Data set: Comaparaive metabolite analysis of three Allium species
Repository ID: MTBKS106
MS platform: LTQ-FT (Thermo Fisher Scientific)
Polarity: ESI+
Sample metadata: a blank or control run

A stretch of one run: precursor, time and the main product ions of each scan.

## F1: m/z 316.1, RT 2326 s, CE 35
m_z = { 199.1, 227.0, 252.2, 255.4, 261.0, 269.1, 272.6, 274.8, 278.9, 286.2, 295.0, 297.3, 298.3, 299.9, 301.8, 306.3, 306.9, 308.0 };
RelativeIntensity = { 208, 128, 313, 226, 999, 137, 288, 164, 394, 125, 255, 407, 136, 238, 155, 151, 135, 143 };

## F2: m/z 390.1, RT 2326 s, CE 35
m_z = { 164.2, 265.1, 266.2, 298.1, 307.4, 308.1, 334.4, 343.2, 344.1, 346.3, 347.3, 348.8, 362.1, 371.4, 372.3, 375.1, 382.2, 390.1 };
RelativeIntensity = { 296, 198, 195, 180, 171, 999, 339, 181, 276, 158, 139, 186, 200, 339, 814, 522, 242, 206 };

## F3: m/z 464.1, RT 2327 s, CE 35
m_z = { 193.1, 194.1, 195.2, 207.1, 208.2, 209.0, 210.0, 211.1, 249.9, 383.3, 417.1, 418.3, 422.9, 445.5, 446.3, 448.4, 455.2, 456.0 };
RelativeIntensity = { 364, 348, 936, 154, 304, 827, 257, 244, 129, 262, 155, 194, 346, 657, 999, 184, 294, 138 };

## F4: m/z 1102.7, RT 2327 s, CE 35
m_z = { 339.2, 485.3, 486.2, 487.3, 608.4, 647.3, 648.3, 665.3, 666.4, 875.6, 892.3, 893.3, 971.6, 989.4, 1043.5, 1044.5, 1083.6, 1084.6 };
RelativeIntensity = { 69, 222, 180, 81, 70, 289, 342, 891, 999, 51, 117, 62, 89, 67, 92, 215, 115, 387 };

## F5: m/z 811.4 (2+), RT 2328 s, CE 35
m_z = { 666.0, 679.9, 680.5, 722.6, 727.7, 736.4, 737.2, 788.1, 789.0, 793.3, 794.1, 801.7, 994.5, 1065.5, 1066.6, 1164.5, 1165.5, 1221.5 };
RelativeIntensity = { 178, 344, 486, 164, 72, 999, 955, 339, 66, 138, 62, 107, 67, 119, 60, 292, 154, 114 };

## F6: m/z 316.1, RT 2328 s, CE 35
m_z = { 169.0, 187.8, 189.9, 222.2, 250.7, 261.0, 270.4, 279.0, 287.3, 288.1, 294.6, 295.3, 296.2, 297.7, 300.1, 300.9, 306.5, 308.3 };
RelativeIntensity = { 141, 145, 261, 151, 112, 999, 157, 132, 181, 291, 218, 317, 214, 491, 136, 314, 112, 312 };

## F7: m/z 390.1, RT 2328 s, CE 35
m_z = { 165.1, 221.1, 261.0, 265.1, 266.1, 308.0, 322.0, 334.9, 349.1, 358.3, 364.0, 367.0, 371.4, 372.3, 373.1, 375.0, 376.2, 390.4 };
RelativeIntensity = { 177, 158, 119, 189, 134, 999, 267, 142, 114, 127, 120, 160, 271, 560, 137, 176, 99, 173 };

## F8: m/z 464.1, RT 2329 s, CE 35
m_z = { 192.9, 194.2, 195.0, 196.1, 208.1, 209.0, 405.2, 406.0, 416.8, 418.1, 420.7, 422.1, 423.1, 440.4, 443.3, 445.3, 446.2, 454.8 };
RelativeIntensity = { 251, 462, 999, 227, 229, 923, 138, 221, 132, 215, 249, 133, 500, 137, 132, 307, 807, 259 };

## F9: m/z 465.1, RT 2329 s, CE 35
m_z = { 194.3, 195.2, 196.1, 209.1, 372.9, 405.3, 415.4, 417.4, 419.0, 422.1, 423.7, 427.1, 429.2, 446.6, 447.4, 450.1, 456.8, 465.1 };
RelativeIntensity = { 132, 324, 325, 281, 193, 144, 170, 122, 277, 387, 999, 125, 133, 741, 782, 149, 125, 144 };

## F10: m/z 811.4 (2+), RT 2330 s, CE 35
m_z = { 666.1, 679.8, 680.5, 722.5, 723.1, 727.9, 736.3, 737.0, 737.9, 788.1, 789.1, 793.2, 801.7, 1065.5, 1164.5, 1165.6, 1221.5, 1222.6 };
RelativeIntensity = { 217, 361, 516, 127, 145, 65, 798, 999, 77, 258, 77, 154, 86, 93, 202, 181, 96, 86 };

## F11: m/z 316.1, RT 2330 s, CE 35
m_z = { 133.1, 148.0, 151.1, 175.5, 260.9, 270.2, 273.2, 275.3, 279.1, 288.4, 292.9, 296.0, 297.4, 298.3, 300.4, 301.3, 304.3, 308.1 };
RelativeIntensity = { 83, 80, 172, 95, 999, 138, 428, 85, 132, 225, 82, 188, 370, 118, 153, 188, 83, 235 };

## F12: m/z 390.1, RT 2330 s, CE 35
m_z = { 164.2, 165.3, 265.9, 298.0, 308.0, 321.9, 333.0, 335.0, 343.2, 344.2, 352.7, 358.0, 360.3, 371.0, 372.3, 375.0, 376.1, 380.6 };
RelativeIntensity = { 106, 141, 71, 179, 999, 193, 105, 74, 60, 73, 83, 81, 80, 128, 460, 220, 193, 120 };

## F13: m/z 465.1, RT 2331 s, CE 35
m_z = { 326.4, 363.7, 373.0, 381.2, 407.1, 419.1, 420.9, 422.0, 423.2, 424.0, 427.0, 437.3, 441.5, 443.5, 446.7, 447.4, 455.7, 461.4 };
RelativeIntensity = { 129, 121, 166, 153, 157, 447, 228, 228, 171, 827, 223, 185, 157, 153, 999, 652, 220, 200 };

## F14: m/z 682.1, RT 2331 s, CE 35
m_z = { 427.0, 441.9, 516.0, 664.0 };
RelativeIntensity = { 388, 999, 182, 241 };

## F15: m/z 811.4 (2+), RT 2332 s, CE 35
m_z = { 666.0, 680.1, 681.0, 722.4, 723.1, 736.6, 737.5, 788.1, 789.1, 793.1, 793.7, 801.8, 1065.5, 1066.5, 1164.5, 1165.5, 1221.6, 1222.6 };
RelativeIntensity = { 150, 501, 107, 87, 116, 999, 263, 212, 54, 56, 58, 68, 67, 50, 156, 109, 71, 58 };

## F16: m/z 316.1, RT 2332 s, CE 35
m_z = { 202.4, 227.5, 251.8, 261.0, 273.1, 274.0, 276.5, 279.2, 280.1, 288.0, 289.5, 292.5, 294.0, 295.0, 297.3, 298.5, 301.0, 306.4 };
RelativeIntensity = { 103, 107, 205, 726, 999, 210, 149, 278, 100, 262, 213, 103, 291, 166, 437, 218, 231, 156 };

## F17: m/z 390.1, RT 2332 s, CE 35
m_z = { 257.2, 298.2, 308.0, 321.6, 330.3, 333.1, 334.1, 335.0, 343.1, 343.9, 348.2, 353.3, 362.2, 371.4, 372.2, 374.8, 375.8, 386.4 };
RelativeIntensity = { 115, 277, 999, 274, 126, 169, 153, 129, 128, 225, 178, 146, 151, 423, 639, 255, 237, 110 };

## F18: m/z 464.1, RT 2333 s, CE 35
m_z = { 193.1, 194.1, 195.1, 196.0, 208.0, 209.1, 210.1, 210.9, 213.0, 405.4, 423.0, 431.3, 432.2, 435.6, 445.5, 446.4, 449.0, 455.0 };
RelativeIntensity = { 337, 535, 999, 150, 234, 522, 198, 202, 127, 160, 423, 103, 121, 151, 423, 574, 291, 174 };

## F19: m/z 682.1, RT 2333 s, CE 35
m_z = { 427.0, 442.0, 516.1, 664.1 };
RelativeIntensity = { 385, 999, 171, 205 };

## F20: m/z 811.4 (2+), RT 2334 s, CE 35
m_z = { 666.0, 679.9, 680.6, 722.7, 727.8, 736.3, 737.1, 788.1, 789.1, 793.3, 794.0, 801.7, 1065.5, 1066.5, 1164.6, 1165.6, 1221.5, 1222.6 };
RelativeIntensity = { 196, 373, 370, 160, 98, 827, 999, 306, 73, 107, 82, 81, 98, 64, 247, 157, 101, 74 };

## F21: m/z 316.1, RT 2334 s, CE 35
m_z = { 201.1, 220.8, 230.2, 246.2, 261.0, 272.5, 273.2, 274.3, 275.0, 279.0, 287.4, 288.1, 298.1, 300.2, 301.9, 307.1, 307.9, 314.0 };
RelativeIntensity = { 209, 207, 184, 214, 999, 311, 395, 245, 188, 459, 159, 205, 604, 246, 238, 767, 330, 101 };

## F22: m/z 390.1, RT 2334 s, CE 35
m_z = { 119.2, 164.1, 249.7, 278.7, 302.3, 307.8, 322.1, 329.4, 334.1, 339.0, 343.3, 344.4, 349.2, 362.0, 371.5, 372.3, 375.0, 376.0 };
RelativeIntensity = { 88, 95, 95, 95, 93, 999, 152, 99, 194, 176, 140, 87, 263, 193, 481, 400, 279, 121 };

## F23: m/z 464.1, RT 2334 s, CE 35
m_z = { 193.1, 194.0, 195.1, 208.0, 209.0, 297.2, 311.3, 383.3, 401.3, 418.3, 419.2, 421.3, 422.6, 431.7, 445.4, 446.1, 448.2, 449.3 };
RelativeIntensity = { 312, 425, 999, 140, 739, 102, 112, 96, 88, 146, 112, 92, 329, 110, 618, 877, 142, 151 };

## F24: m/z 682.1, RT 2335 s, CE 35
m_z = { 427.0, 441.9, 516.0, 664.0 };
RelativeIntensity = { 400, 999, 183, 214 };

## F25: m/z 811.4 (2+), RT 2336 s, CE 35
m_z = { 666.0, 679.8, 680.5, 722.6, 727.8, 736.6, 737.5, 787.8, 788.6, 793.2, 801.7, 994.5, 1065.4, 1066.5, 1164.6, 1165.6, 1221.6, 1222.6 };
RelativeIntensity = { 147, 275, 311, 153, 63, 999, 211, 114, 133, 94, 81, 40, 72, 50, 194, 115, 69, 64 };

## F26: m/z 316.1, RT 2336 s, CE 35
m_z = { 133.0, 162.3, 163.2, 222.4, 248.5, 261.0, 272.2, 273.1, 274.9, 288.2, 289.0, 295.5, 296.1, 298.0, 300.3, 301.2, 304.9, 307.2 };
RelativeIntensity = { 201, 201, 79, 154, 89, 999, 244, 275, 309, 147, 138, 230, 77, 426, 179, 92, 133, 261 };

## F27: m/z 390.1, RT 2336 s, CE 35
m_z = { 149.1, 164.1, 261.1, 282.1, 297.0, 298.1, 308.0, 322.0, 331.7, 343.3, 344.1, 346.1, 349.1, 366.7, 371.5, 372.4, 374.8, 382.1 };
RelativeIntensity = { 85, 72, 69, 189, 244, 999, 483, 160, 72, 82, 178, 82, 91, 159, 345, 473, 204, 88 };

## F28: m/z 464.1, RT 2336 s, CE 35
m_z = { 193.1, 194.0, 195.2, 207.2, 208.3, 209.1, 209.9, 371.7, 418.1, 419.9, 421.0, 422.9, 428.3, 432.2, 445.5, 446.4, 449.1, 456.1 };
RelativeIntensity = { 178, 348, 999, 212, 500, 716, 210, 209, 176, 159, 145, 408, 165, 146, 722, 899, 230, 152 };

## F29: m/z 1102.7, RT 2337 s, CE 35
m_z = { 339.2, 485.3, 486.2, 504.1, 607.4, 608.3, 647.4, 648.4, 665.3, 666.3, 892.5, 893.4, 970.8, 971.6, 1043.4, 1044.5, 1083.8, 1084.5 };
RelativeIntensity = { 54, 233, 244, 64, 66, 98, 290, 318, 999, 947, 118, 89, 56, 79, 54, 266, 53, 529 };

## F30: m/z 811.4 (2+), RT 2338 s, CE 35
m_z = { 665.8, 666.7, 680.1, 681.0, 722.4, 723.1, 736.6, 737.5, 788.1, 789.0, 793.2, 801.8, 1065.5, 1066.4, 1164.6, 1165.6, 1221.6, 1222.6 };
RelativeIntensity = { 67, 81, 514, 103, 82, 60, 999, 159, 175, 47, 70, 70, 82, 56, 178, 85, 60, 40 };

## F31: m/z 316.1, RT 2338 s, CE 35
m_z = { 214.0, 222.0, 240.6, 244.5, 256.1, 260.9, 270.1, 271.2, 272.9, 279.1, 287.7, 288.5, 297.3, 298.1, 298.8, 299.6, 301.4, 306.4 };
RelativeIntensity = { 159, 198, 165, 152, 174, 999, 247, 163, 601, 459, 171, 145, 147, 499, 188, 138, 237, 276 };

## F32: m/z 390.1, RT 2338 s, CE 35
m_z = { 164.1, 279.3, 305.9, 308.0, 322.0, 335.5, 336.9, 346.9, 349.0, 354.4, 361.3, 362.5, 367.1, 369.6, 371.5, 372.2, 375.0, 376.2 };
RelativeIntensity = { 143, 151, 112, 999, 306, 103, 142, 114, 332, 172, 105, 158, 137, 119, 274, 529, 326, 124 };

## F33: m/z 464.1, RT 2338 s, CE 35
m_z = { 191.0, 193.1, 194.3, 195.1, 196.1, 208.1, 209.1, 210.0, 224.9, 372.1, 410.2, 420.3, 422.7, 425.4, 445.5, 446.5, 448.2, 449.3 };
RelativeIntensity = { 131, 386, 491, 755, 125, 539, 999, 216, 150, 150, 131, 147, 338, 159, 645, 424, 220, 484 };

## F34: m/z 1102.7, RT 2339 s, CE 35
m_z = { 339.2, 485.4, 486.3, 487.4, 607.3, 608.3, 633.3, 647.3, 648.4, 665.3, 666.3, 892.5, 893.5, 971.4, 1043.8, 1044.5, 1083.8, 1084.7 };
RelativeIntensity = { 73, 215, 151, 74, 84, 72, 56, 216, 226, 794, 999, 129, 77, 49, 53, 223, 110, 304 };

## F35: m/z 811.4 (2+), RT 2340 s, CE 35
m_z = { 665.8, 666.5, 680.0, 681.0, 722.3, 723.1, 736.6, 737.5, 787.8, 788.6, 793.4, 801.6, 1065.5, 1066.5, 1164.5, 1165.5, 1221.6, 1222.6 };
RelativeIntensity = { 65, 66, 489, 103, 71, 77, 999, 198, 101, 112, 45, 61, 68, 44, 126, 102, 69, 43 };

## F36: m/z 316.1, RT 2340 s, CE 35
m_z = { 151.2, 188.4, 198.5, 261.0, 270.1, 272.3, 273.1, 274.5, 279.1, 287.8, 289.9, 292.8, 294.8, 297.3, 298.2, 301.3, 309.2, 315.9 };
RelativeIntensity = { 194, 122, 156, 999, 273, 152, 583, 253, 660, 349, 158, 202, 168, 464, 624, 319, 581, 126 };

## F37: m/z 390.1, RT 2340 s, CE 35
m_z = { 165.0, 265.6, 298.4, 308.0, 322.0, 335.2, 343.2, 344.2, 345.3, 348.9, 353.9, 367.9, 369.5, 371.3, 372.4, 374.9, 375.7, 383.6 };
RelativeIntensity = { 137, 110, 142, 999, 538, 162, 147, 307, 194, 134, 142, 127, 139, 311, 827, 222, 104, 168 };

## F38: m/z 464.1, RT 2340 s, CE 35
m_z = { 192.2, 192.9, 194.0, 195.1, 196.0, 208.4, 209.1, 210.3, 211.2, 298.1, 343.8, 400.1, 418.3, 422.4, 423.0, 445.4, 446.2, 448.5 };
RelativeIntensity = { 250, 534, 640, 999, 171, 454, 919, 431, 193, 294, 235, 166, 259, 199, 506, 416, 947, 457 };

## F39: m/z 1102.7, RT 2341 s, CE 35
m_z = { 339.2, 485.3, 486.2, 487.2, 599.2, 607.4, 608.4, 647.3, 648.2, 665.3, 666.3, 892.4, 893.4, 971.6, 989.3, 1044.5, 1074.5, 1084.6 };
RelativeIntensity = { 50, 160, 208, 47, 43, 52, 85, 190, 274, 715, 999, 147, 89, 46, 79, 394, 58, 452 };

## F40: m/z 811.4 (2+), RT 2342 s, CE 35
m_z = { 665.9, 666.5, 679.8, 680.5, 722.4, 723.1, 736.6, 737.5, 788.1, 793.3, 794.0, 1065.5, 1164.5, 1165.5, 1221.6 };
RelativeIntensity = { 55, 59, 246, 276, 67, 52, 999, 119, 186, 53, 46, 74, 125, 93, 54 };

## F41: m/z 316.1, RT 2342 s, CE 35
m_z = { 133.0, 135.8, 233.3, 255.3, 260.9, 265.0, 268.1, 269.2, 272.7, 273.6, 288.2, 288.9, 297.3, 298.1, 299.2, 300.4, 308.6, 316.4 };
RelativeIntensity = { 210, 132, 154, 149, 999, 150, 210, 209, 154, 130, 435, 153, 463, 275, 222, 150, 216, 246 };

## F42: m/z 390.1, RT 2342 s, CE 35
m_z = { 164.2, 165.1, 223.1, 308.0, 321.9, 335.0, 343.3, 344.2, 346.2, 348.3, 357.5, 358.3, 362.3, 363.1, 371.4, 372.3, 374.9, 376.0 };
RelativeIntensity = { 235, 272, 126, 999, 248, 147, 158, 129, 347, 124, 127, 156, 361, 120, 526, 699, 124, 135 };

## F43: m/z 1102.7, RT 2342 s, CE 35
m_z = { 339.3, 485.3, 486.3, 487.3, 607.1, 608.4, 647.3, 648.4, 665.3, 666.3, 746.3, 891.4, 892.4, 893.3, 1043.4, 1044.4, 1083.8, 1084.6 };
RelativeIntensity = { 83, 227, 229, 58, 86, 83, 231, 236, 999, 980, 78, 67, 113, 70, 83, 221, 166, 337 };

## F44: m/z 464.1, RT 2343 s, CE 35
m_z = { 193.0, 194.1, 195.1, 196.2, 209.0, 210.1, 211.1, 372.0, 409.0, 417.4, 418.3, 419.7, 421.0, 422.7, 437.0, 445.6, 446.3, 449.3 };
RelativeIntensity = { 157, 272, 999, 184, 417, 227, 179, 148, 135, 150, 150, 127, 193, 427, 169, 382, 399, 198 };

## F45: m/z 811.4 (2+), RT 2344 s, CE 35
m_z = { 666.1, 679.8, 680.5, 681.1, 722.7, 728.0, 736.6, 737.5, 788.1, 789.1, 793.5, 801.8, 1065.5, 1066.5, 1164.6, 1165.6, 1221.6, 1222.6 };
RelativeIntensity = { 121, 245, 217, 76, 115, 59, 999, 209, 176, 45, 72, 52, 65, 50, 159, 102, 56, 42 };

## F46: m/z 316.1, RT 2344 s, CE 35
m_z = { 160.1, 203.4, 226.3, 261.1, 263.2, 270.1, 272.1, 273.0, 275.0, 279.2, 286.0, 286.9, 288.3, 294.2, 297.4, 298.5, 301.5, 308.3 };
RelativeIntensity = { 160, 121, 166, 999, 180, 131, 164, 469, 138, 514, 120, 153, 390, 267, 758, 105, 235, 287 };

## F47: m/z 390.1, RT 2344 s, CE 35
m_z = { 164.1, 165.3, 296.8, 308.1, 322.1, 332.9, 342.5, 343.3, 343.9, 346.3, 349.0, 358.2, 360.7, 362.1, 366.3, 371.5, 372.3, 375.0 };
RelativeIntensity = { 192, 105, 126, 886, 232, 169, 196, 120, 236, 283, 264, 118, 191, 134, 139, 471, 999, 190 };

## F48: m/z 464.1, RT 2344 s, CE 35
m_z = { 193.1, 194.1, 195.1, 196.0, 207.1, 208.3, 209.2, 210.5, 227.0, 306.2, 371.9, 418.3, 422.9, 432.6, 445.4, 446.4, 447.4, 457.0 };
RelativeIntensity = { 282, 414, 999, 253, 117, 413, 628, 310, 166, 163, 184, 190, 290, 94, 391, 278, 94, 132 };

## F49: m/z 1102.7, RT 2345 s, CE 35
m_z = { 339.2, 485.4, 486.3, 504.3, 505.3, 607.2, 608.3, 647.3, 648.3, 665.3, 666.3, 892.4, 893.4, 971.6, 989.5, 1044.5, 1084.0, 1084.7 };
RelativeIntensity = { 80, 158, 186, 64, 54, 81, 57, 185, 204, 818, 999, 88, 100, 61, 71, 309, 112, 385 };

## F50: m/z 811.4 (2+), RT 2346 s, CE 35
m_z = { 666.2, 680.1, 681.0, 722.6, 727.7, 736.3, 737.1, 787.9, 788.6, 793.2, 794.1, 801.7, 994.4, 1065.5, 1066.5, 1164.6, 1165.5, 1221.6 };
RelativeIntensity = { 245, 695, 179, 196, 65, 849, 999, 158, 204, 120, 78, 102, 61, 96, 63, 264, 176, 108 };

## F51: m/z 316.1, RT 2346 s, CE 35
m_z = { 133.2, 157.0, 174.4, 188.1, 251.9, 259.1, 261.1, 273.1, 274.8, 279.1, 283.3, 288.1, 289.3, 297.2, 298.3, 300.0, 301.2, 306.7 };
RelativeIntensity = { 102, 76, 73, 73, 80, 180, 999, 336, 73, 368, 158, 109, 72, 198, 227, 78, 69, 160 };

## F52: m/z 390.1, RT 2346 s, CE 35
m_z = { 308.0, 312.9, 322.0, 333.3, 334.2, 344.0, 349.0, 352.8, 353.9, 357.2, 361.5, 362.5, 371.3, 372.3, 373.7, 375.1, 376.1, 380.7 };
RelativeIntensity = { 999, 101, 163, 91, 120, 99, 158, 94, 83, 83, 90, 113, 328, 612, 147, 120, 101, 105 };

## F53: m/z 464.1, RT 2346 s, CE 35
m_z = { 193.0, 194.2, 195.2, 196.1, 207.2, 208.1, 209.1, 210.0, 211.1, 420.2, 421.7, 422.8, 436.2, 445.4, 446.5, 447.9, 448.9, 457.8 };
RelativeIntensity = { 237, 162, 999, 79, 99, 88, 531, 157, 145, 121, 81, 271, 95, 657, 329, 154, 95, 119 };

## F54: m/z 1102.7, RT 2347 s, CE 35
m_z = { 339.2, 485.3, 486.2, 487.1, 504.2, 607.2, 608.2, 647.3, 648.4, 665.3, 666.3, 892.6, 893.4, 971.6, 989.5, 1044.6, 1083.6, 1084.7 };
RelativeIntensity = { 71, 157, 184, 62, 65, 82, 81, 244, 268, 817, 999, 109, 57, 94, 65, 249, 85, 376 };

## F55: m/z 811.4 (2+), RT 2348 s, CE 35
m_z = { 666.0, 680.1, 681.0, 722.7, 736.3, 737.0, 738.0, 788.1, 789.0, 792.8, 793.6, 801.8, 1065.5, 1066.5, 1164.5, 1165.6, 1221.6, 1222.6 };
RelativeIntensity = { 216, 875, 177, 249, 902, 999, 61, 277, 65, 63, 130, 122, 121, 89, 257, 194, 110, 71 };

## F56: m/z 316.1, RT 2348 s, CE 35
m_z = { 133.2, 151.1, 230.8, 250.0, 251.0, 260.9, 263.0, 273.0, 274.1, 279.2, 293.1, 297.2, 298.0, 300.0, 300.9, 306.3, 307.2, 308.1 };
RelativeIntensity = { 170, 140, 166, 297, 179, 999, 189, 504, 208, 187, 219, 370, 158, 260, 229, 125, 187, 144 };

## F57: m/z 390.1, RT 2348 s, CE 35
m_z = { 137.1, 165.1, 251.1, 308.0, 333.7, 335.0, 344.2, 346.1, 349.0, 361.5, 362.8, 366.5, 371.3, 372.3, 374.0, 374.8, 375.9, 380.8 };
RelativeIntensity = { 117, 101, 161, 999, 180, 193, 308, 134, 211, 121, 116, 115, 210, 277, 138, 189, 115, 170 };

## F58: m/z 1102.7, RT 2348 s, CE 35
m_z = { 485.3, 486.3, 487.3, 514.4, 607.2, 608.3, 647.2, 648.3, 665.2, 666.3, 746.3, 891.5, 892.5, 971.6, 1043.8, 1044.5, 1083.7, 1084.6 };
RelativeIntensity = { 237, 201, 77, 60, 104, 133, 204, 354, 999, 926, 64, 83, 151, 71, 81, 334, 144, 501 };

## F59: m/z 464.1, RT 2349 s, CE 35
m_z = { 193.1, 194.1, 195.1, 208.2, 209.1, 210.1, 211.2, 213.0, 226.1, 227.1, 377.4, 399.5, 417.3, 418.2, 422.7, 445.4, 446.3, 448.5 };
RelativeIntensity = { 224, 356, 999, 439, 854, 174, 117, 123, 107, 225, 129, 101, 116, 168, 184, 689, 541, 234 };

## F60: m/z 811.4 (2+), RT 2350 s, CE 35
m_z = { 666.0, 679.8, 680.5, 722.4, 723.1, 727.7, 736.6, 737.5, 787.8, 788.6, 793.2, 802.1, 1065.5, 1066.6, 1164.6, 1165.6, 1221.6, 1222.7 };
RelativeIntensity = { 129, 264, 293, 61, 81, 64, 999, 220, 137, 108, 75, 54, 72, 53, 181, 108, 69, 44 };

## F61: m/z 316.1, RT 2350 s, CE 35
m_z = { 155.0, 161.1, 216.2, 221.5, 261.0, 269.2, 273.0, 274.2, 277.2, 278.9, 283.1, 288.2, 289.1, 295.9, 297.4, 300.0, 301.1, 308.0 };
RelativeIntensity = { 107, 116, 57, 56, 999, 67, 464, 281, 84, 85, 147, 224, 111, 74, 401, 134, 146, 107 };

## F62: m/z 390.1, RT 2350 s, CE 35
m_z = { 164.2, 165.0, 296.6, 298.0, 301.0, 308.0, 330.0, 333.8, 343.4, 344.1, 346.1, 348.7, 361.2, 372.3, 373.4, 375.1, 376.1, 387.0 };
RelativeIntensity = { 268, 144, 129, 81, 117, 999, 144, 92, 110, 142, 162, 248, 125, 934, 134, 198, 252, 84 };

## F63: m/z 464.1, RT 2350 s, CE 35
m_z = { 193.2, 194.1, 195.1, 196.2, 207.2, 208.1, 209.0, 210.1, 211.0, 405.0, 408.1, 423.0, 428.4, 440.5, 446.0, 446.7, 449.0, 464.1 };
RelativeIntensity = { 111, 586, 999, 165, 143, 135, 912, 95, 154, 134, 94, 263, 106, 111, 605, 329, 101, 159 };

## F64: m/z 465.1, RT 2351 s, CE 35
m_z = { 195.2, 196.0, 209.1, 210.1, 299.4, 373.1, 409.2, 419.2, 420.8, 421.8, 423.7, 429.4, 433.2, 436.3, 446.8, 447.4, 450.0, 462.6 };
RelativeIntensity = { 184, 120, 161, 141, 115, 254, 171, 455, 270, 116, 353, 114, 132, 114, 999, 304, 116, 160 };

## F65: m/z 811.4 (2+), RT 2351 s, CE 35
m_z = { 666.0, 679.9, 680.5, 722.6, 723.5, 728.1, 736.3, 737.0, 788.1, 788.9, 793.6, 801.6, 1065.5, 1066.6, 1164.5, 1165.6, 1221.6, 1222.6 };
RelativeIntensity = { 208, 420, 400, 202, 64, 76, 999, 983, 304, 69, 139, 76, 123, 62, 273, 164, 100, 59 };

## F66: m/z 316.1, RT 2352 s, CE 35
m_z = { 146.3, 151.1, 177.1, 186.2, 261.1, 270.3, 271.3, 273.1, 274.0, 280.4, 287.6, 288.6, 295.0, 297.3, 298.4, 301.6, 307.0, 308.7 };
RelativeIntensity = { 136, 245, 276, 221, 999, 304, 160, 158, 290, 174, 247, 227, 247, 522, 406, 406, 140, 217 };

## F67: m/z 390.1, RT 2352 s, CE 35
m_z = { 164.2, 165.1, 284.3, 308.0, 322.0, 325.6, 334.1, 343.6, 346.0, 348.4, 352.1, 357.7, 367.4, 371.2, 372.2, 375.1, 376.1, 380.6 };
RelativeIntensity = { 188, 119, 107, 999, 122, 113, 256, 151, 156, 148, 107, 127, 153, 225, 641, 162, 155, 113 };

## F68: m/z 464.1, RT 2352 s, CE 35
m_z = { 193.1, 194.2, 195.0, 195.9, 197.0, 207.2, 208.1, 209.0, 210.0, 211.1, 364.9, 391.9, 400.8, 422.8, 425.5, 441.0, 445.4, 446.3 };
RelativeIntensity = { 703, 553, 969, 251, 139, 333, 344, 999, 329, 326, 135, 143, 220, 489, 260, 235, 775, 838 };

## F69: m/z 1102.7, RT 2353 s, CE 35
m_z = { 339.3, 485.3, 486.3, 504.2, 607.2, 608.4, 647.3, 648.3, 665.3, 666.4, 891.5, 892.4, 893.3, 971.5, 1043.8, 1044.5, 1083.9, 1084.6 };
RelativeIntensity = { 87, 195, 193, 58, 116, 99, 213, 265, 894, 999, 55, 121, 105, 65, 69, 249, 166, 418 };

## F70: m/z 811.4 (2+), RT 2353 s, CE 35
m_z = { 665.7, 666.5, 680.1, 681.2, 722.4, 723.1, 727.7, 736.6, 737.5, 787.8, 788.4, 789.1, 793.1, 801.7, 1065.4, 1164.5, 1165.6, 1221.6 };
RelativeIntensity = { 64, 89, 507, 106, 72, 87, 46, 999, 156, 96, 98, 53, 78, 69, 82, 157, 96, 68 };

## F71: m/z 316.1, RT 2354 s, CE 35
m_z = { 187.2, 204.1, 209.4, 218.2, 223.1, 261.0, 269.3, 273.2, 274.6, 279.0, 285.8, 288.0, 288.8, 295.2, 297.2, 298.4, 306.7, 308.0 };
RelativeIntensity = { 68, 61, 96, 58, 159, 999, 58, 274, 237, 98, 107, 216, 102, 131, 152, 139, 167, 131 };

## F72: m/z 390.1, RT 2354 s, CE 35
m_z = { 164.1, 165.1, 251.9, 297.7, 307.5, 308.2, 317.0, 321.9, 330.6, 333.9, 343.0, 344.2, 347.3, 354.3, 371.5, 372.4, 374.9, 376.1 };
RelativeIntensity = { 424, 238, 210, 290, 431, 975, 211, 441, 368, 283, 236, 510, 244, 311, 653, 999, 451, 579 };

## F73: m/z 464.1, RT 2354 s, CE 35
m_z = { 193.1, 194.2, 195.1, 196.0, 207.1, 208.3, 209.1, 210.1, 211.0, 225.0, 404.3, 423.0, 440.4, 445.4, 446.3, 448.4, 449.9, 464.2 };
RelativeIntensity = { 388, 394, 924, 231, 254, 539, 999, 184, 175, 139, 175, 308, 199, 476, 876, 154, 218, 177 };

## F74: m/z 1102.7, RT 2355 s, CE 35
m_z = { 339.3, 485.3, 486.3, 487.2, 607.2, 608.2, 647.3, 648.2, 665.2, 666.3, 892.5, 893.4, 971.5, 989.5, 1043.5, 1044.5, 1083.8, 1084.7 };
RelativeIntensity = { 117, 237, 194, 44, 115, 86, 290, 306, 933, 999, 137, 104, 90, 81, 48, 257, 153, 390 };
